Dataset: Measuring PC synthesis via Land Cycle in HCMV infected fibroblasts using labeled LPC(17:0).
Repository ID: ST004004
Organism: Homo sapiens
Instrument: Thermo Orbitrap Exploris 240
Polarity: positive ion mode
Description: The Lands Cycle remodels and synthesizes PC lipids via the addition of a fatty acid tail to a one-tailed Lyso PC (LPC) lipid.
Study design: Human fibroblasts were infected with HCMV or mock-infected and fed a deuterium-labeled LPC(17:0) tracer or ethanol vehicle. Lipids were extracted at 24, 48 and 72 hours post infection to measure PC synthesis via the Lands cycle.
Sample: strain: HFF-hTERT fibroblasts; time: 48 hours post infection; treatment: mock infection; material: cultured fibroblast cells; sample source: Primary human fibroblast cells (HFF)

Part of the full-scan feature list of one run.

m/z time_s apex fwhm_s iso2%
812.493 430 2.7e5 7 -
509.504 430 2.3e5 4 -
1357.833 431 4.3e5 6 -
834.501 431 3.7e5 5 -
423.214 431 3.1e5 18 -
820.524 431 3.1e5 9 -
702.543 431 2.8e5 16 -
768.044 431 2.8e5 8 -
705.562 431 2.4e5 4 -
395.226 431 2.3e5 32 -
743.606 431 2.2e5 8 -
796.524 432 5.9e5 8 35
810.501 432 5.7e5 6 -
891.678 432 4.0e5 17 -
540.535 432 3.8e5 7 -
760.218 432 3.3e5 24 -
872.537 432 3.2e5 12 -
1557.094 432 2.8e5 6 -
838.509 432 2.7e5 5 -
780.610 432 2.0e5 8 -
209.117 433 5.7e5 30 -
962.676 433 5.3e5 5 -
726.504 433 4.4e5 6 -
398.363 433 3.4e5 20 -
772.514 433 3.0e5 3 -
359.204 433 2.7e5 19 -
1578.072 433 2.7e5 9 -
479.319 433 2.3e5 6 -
517.446 433 1.3e5 6 -
503.107 434 6.9e5 4 -
625.519 434 3.8e5 4 -
299.061 434 3.3e5 6 -
828.510 434 2.5e5 11 -
848.537 435 6.6e5 13 -
698.511 435 4.6e5 4 -
728.603 435 2.8e5 3 -
611.184 435 1.9e5 15 -
808.035 435 1.7e5 7 -
624.512 435 1.5e5 11 -
778.573 435 1.4e5 6 -
750.583 435 3.5e5 4 -
696.493 435 3.1e5 8 -
546.359 435 2.7e5 11 -
741.588 435 1.6e5 8 -
1251.831 436 6.8e5 3 -
762.580 436 5.3e5 10 -
1273.813 436 3.2e5 3 -
697.497 436 2.5e5 6 -
568.363 436 2.1e5 11 -
1106.755 437 6.0e5 7 -
1128.737 437 4.9e5 7 -
572.488 437 3.4e5 11 -
796.547 437 1.9e5 6 -
1103.867 438 6.0e5 6 -
804.610 438 5.2e5 6 -
715.546 438 3.4e5 19 -
752.519 439 4.1e5 4 -
862.555 439 3.6e5 14 -
814.533 439 3.6e5 4 -
868.641 439 3.2e5 7 -
483.272 439 2.6e5 6 -
624.236 439 2.5e5 24 -
856.504 439 2.5e5 11 -
800.518 439 2.3e5 3 -
541.446 440 5.5e5 7 -
841.577 440 4.2e5 19 -
917.610 440 3.8e5 3 -
786.482 440 3.3e5 4 -
585.483 441 6.8e5 9 -
657.581 441 5.7e5 6 -
1496.044 441 3.4e5 5 -
607.508 441 3.2e5 3 -
1100.940 442 6.5e5 3 -
679.598 442 6.2e5 6 -
1561.064 442 2.4e5 6 -
898.553 442 2.3e5 8 -
874.553 442 1.9e5 5 -
578.531 443 6.0e5 3 -
1468.924 443 6.5e5 4 53
740.558 443 5.3e5 14 -
1537.065 443 4.7e5 3 -
1514.078 443 4.6e5 5 -
664.640 443 4.2e5 3 -
1485.951 443 3.4e5 4 -
829.577 443 3.2e5 8 -
464.264 443 2.6e5 6 -
788.615 443 2.6e5 16 -
453.394 443 1.8e5 9 -
1480.071 444 5.7e5 3 103
377.215 444 2.6e5 9 -
816.607 444 2.4e5 4 -
762.483 445 6.8e5 5 -
723.530 445 5.4e5 4 -
807.636 445 4.7e5 10 -
778.573 445 4.2e5 7 -
607.391 445 3.6e5 5 -
209.117 446 6.4e5 14 -
722.526 446 6.0e5 3 -
1492.073 446 4.1e5 6 -
1453.103 446 3.7e5 4 -
